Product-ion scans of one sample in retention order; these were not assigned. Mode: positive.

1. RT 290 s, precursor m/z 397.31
++++ (>50%) | 253.1947
++ (5-20%) | 397.3087	379.2988	283.2414	255.2102	215.1790	171.1165	161.1322	159.1167	157.1010	147.1167	145.1011	143.0854	135.1167	133.1012	125.0961	121.1013	109.1014

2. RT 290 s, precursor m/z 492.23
++++ (>50%) | 475.1056	149.0596	105.0337
+++ (20-50%) | 476.1089	371.0795	334.0956
++ (5-20%) | 477.1106	372.0828	335.0981	267.0534	197.0118	150.0629	106.0371
+ (<5%) | 389.0905	345.0638	327.0534	273.0773	215.0225

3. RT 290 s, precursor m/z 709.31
++++ (>50%) | 585.1328
+++ (20-50%) | 552.2500	353.0912	263.0594	255.2101
++ (5-20%) | 586.1352	552.7520	543.1214	525.1120	423.0804	399.3253	381.3149	363.0586	344.0856	323.0805	279.0382	191.0383	121.1013

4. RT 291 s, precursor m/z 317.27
++++ (>50%) | 151.0650	150.0629	149.0596
+++ (20-50%) | 105.0337
++ (5-20%) | 107.0397	106.0371
+ (<5%) | 263.2364	245.2260	175.1477	161.1326	151.1108	149.1325	147.1168	133.1011	123.1170	121.1013	111.1170	109.1013

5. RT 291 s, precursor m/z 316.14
++++ (>50%) | 150.0629	149.0596
+++ (20-50%) | 105.0338
++ (5-20%) | 106.0371

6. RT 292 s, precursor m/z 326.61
++++ (>50%) | 149.0596	105.0338
++ (5-20%) | 303.0710	150.0629	106.0370
+ (<5%) | 312.0777	311.0757	304.0728	285.0597	251.0759	225.0600	207.0499	199.0453	181.0339

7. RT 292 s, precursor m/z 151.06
++++ (>50%) | 107.0398	106.0371	105.0338
+ (<5%) | 107.0858

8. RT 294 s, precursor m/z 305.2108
++++ (>50%) | 177.0909
+++ (20-50%) | 145.0647	137.0596
++ (5-20%) | 162.0674	117.0701
+ (<5%) | 287.2002	203.1069	189.0907	179.0701	175.0754	163.0750	115.0544

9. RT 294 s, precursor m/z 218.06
++++ (>50%) | 105.0338
+++ (20-50%) | 197.0119
++ (5-20%) | 215.0223	179.0013
+ (<5%) | 198.0152	194.9427	160.9902	106.0370

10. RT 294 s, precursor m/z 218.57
++++ (>50%) | 197.0119	105.0338
++ (5-20%) | 215.0224	179.0013	106.0371
+ (<5%) | 216.0255	198.0154	160.9908

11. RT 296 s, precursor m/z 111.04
++++ (>50%) | 111.0806	111.0443
++ (5-20%) | 111.0919	111.0268

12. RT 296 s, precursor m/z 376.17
++++ (>50%) | 149.0595	118.0500
++ (5-20%) | 358.2949	340.2841	322.2739	312.2904	310.2737	282.2794	105.0338
+ (<5%) | 294.2790	276.2688	265.2510	183.1371	165.1273	132.0653	114.0553	109.1016	102.0552

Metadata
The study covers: Homo sapiens, Felis catus
Acquired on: qExactive
Method: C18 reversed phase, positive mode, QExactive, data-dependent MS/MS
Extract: 70% methanol swab extract
Dataset: Fermentation Festival Samples GNPS
